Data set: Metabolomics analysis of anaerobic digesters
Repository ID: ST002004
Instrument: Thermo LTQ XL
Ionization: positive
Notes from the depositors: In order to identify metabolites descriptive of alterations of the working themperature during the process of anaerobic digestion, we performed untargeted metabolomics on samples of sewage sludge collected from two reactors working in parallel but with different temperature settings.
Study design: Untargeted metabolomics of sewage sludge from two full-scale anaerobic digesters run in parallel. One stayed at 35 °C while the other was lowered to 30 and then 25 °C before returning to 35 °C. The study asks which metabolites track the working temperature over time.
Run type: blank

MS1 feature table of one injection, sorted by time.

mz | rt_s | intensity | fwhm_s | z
140.001 | 541 | 1.9e5 | 33 | -
269.100 | 541 | 1.0e4 | 33 | -
200.019 | 541 | 5.9e3 | 11 | -
455.348 | 542 | 1.2e4 | 48 | -
146.094 | 542 | 1.0e4 | 6 | -
166.112 | 542 | 1.0e4 | 30 | -
98.975 | 542 | 9.7e3 | 63 | -
553.208 | 542 | 8.4e3 | 14 | -
164.123 | 542 | 6.8e3 | 8 | -
75.099 | 542 | 5.8e3 | 9 | -
202.969 | 543 | 8.7e3 | 8 | -
325.073 | 544 | 3.6e4 | 12 | -
214.084 | 544 | 8.7e3 | 20 | -
194.725 | 544 | 6.8e3 | 105 | -
60.044 | 544 | 3.0e5 | 11 | -
81.988 | 545 | 2.2e4 | 33 | -
144.982 | 546 | 7.8e3 | 9 | -
181.028 | 547 | 1.5e5 | 130 | -
309.098 | 547 | 2.3e4 | 15 | -
256.939 | 547 | 2.0e4 | 47 | -
199.001 | 547 | 1.0e4 | 34 | -
114.893 | 547 | 7.4e3 | 24 | -
96.921 | 548 | 1.4e4 | 34 | -
406.202 | 548 | 9.8e3 | 13 | -
286.083 | 548 | 8.3e3 | 9 | -
286.091 | 548 | 7.8e3 | 11 | -
411.322 | 548 | 7.6e3 | 20 | -
165.013 | 548 | 6.6e3 | 12 | -
266.178 | 548 | 6.3e3 | 14 | -
571.219 | 548 | 5.7e3 | 6 | -
153.090 | 549 | 3.3e4 | 21 | -
268.098 | 549 | 2.7e4 | 19 | -
260.044 | 549 | 1.4e4 | 20 | -
155.087 | 549 | 9.8e3 | 28 | -
200.027 | 549 | 8.2e3 | 6 | -
83.060 | 549 | 8.1e3 | 29 | -
74.096 | 550 | 1.5e5 | 16 | -
60.063 | 550 | 4.8e4 | 23 | -
204.016 | 550 | 1.2e4 | 19 | -
59.047 | 550 | 1.1e4 | 62 | -
163.968 | 550 | 6.9e3 | 17 | -
284.085 | 550 | 6.7e3 | 20 | -
158.984 | 550 | 6.5e3 | 41 | -
237.979 | 550 | 5.9e3 | 9 | -
59.073 | 551 | 1.2e4 | 41 | -
79.990 | 551 | 8.9e3 | 13 | -
198.950 | 551 | 6.1e3 | 7 | -
59.059 | 552 | 5.0e4 | 11 | -
164.106 | 552 | 3.7e4 | 5 | -
286.106 | 552 | 3.6e4 | 9 | -
114.091 | 552 | 1.4e4 | 11 | -
179.035 | 552 | 8.3e3 | 11 | -
136.940 | 553 | 9.8e4 | 19 | -
310.092 | 553 | 1.6e4 | 8 | -
237.944 | 553 | 9.5e3 | 46 | -
192.141 | 553 | 1.2e5 | 27 | -
117.113 | 553 | 7.4e4 | 14 | -
326.065 | 553 | 2.6e4 | 33 | -
163.132 | 553 | 8.0e3 | 6 | -
275.110 | 553 | 7.0e3 | 14 | -
290.106 | 553 | 6.4e3 | 7 | -
138.938 | 554 | 1.5e4 | 15 | -
256.964 | 554 | 1.5e4 | 19 | -
306.264 | 554 | 7.6e3 | 10 | -
100.112 | 554 | 6.8e3 | 6 | -
141.005 | 554 | 6.4e3 | 5 | -
158.012 | 555 | 2.5e4 | 41 | -
164.114 | 555 | 2.3e4 | 3 | -
59.062 | 555 | 1.6e4 | 18 | -
60.044 | 556 | 3.0e5 | 8 | -
297.991 | 556 | 1.9e4 | 39 | -
247.166 | 556 | 1.0e4 | 10 | -
60.349 | 556 | 9.6e3 | 55 | -
399.999 | 556 | 7.4e3 | 7 | -
146.165 | 556 | 7.3e3 | 12 | -
297.965 | 556 | 6.5e3 | 15 | -
325.073 | 557 | 4.9e4 | 15 | -
286.106 | 557 | 4.4e4 | 11 | -
288.117 | 557 | 2.9e4 | 29 | -
345.170 | 557 | 2.8e4 | 32 | -
309.099 | 557 | 2.6e4 | 10 | -
218.943 | 557 | 9.9e3 | 30 | -
59.062 | 557 | 7.1e3 | 13 | -
112.895 | 558 | 1.7e4 | 17 | -
287.121 | 558 | 7.0e3 | 6 | -
117.113 | 560 | 2.4e4 | 10 | -
60.057 | 560 | 1.5e4 | 16 | -
286.128 | 561 | 1.3e4 | 23 | -
450.649 | 561 | 8.6e3 | 5 | -
267.172 | 561 | 6.6e3 | 15 | -
61.047 | 561 | 5.7e3 | 6 | -
164.107 | 562 | 4.6e4 | 9 | -
201.026 | 562 | 3.2e4 | 57 | -
278.955 | 562 | 2.0e4 | 42 | -
153.090 | 562 | 1.3e4 | 5 | -
200.019 | 562 | 1.1e4 | 13 | -
398.002 | 562 | 1.0e4 | 76 | -
193.144 | 562 | 1.0e4 | 7 | -
200.027 | 562 | 9.1e3 | 12 | -
553.207 | 562 | 8.7e3 | 13 | -
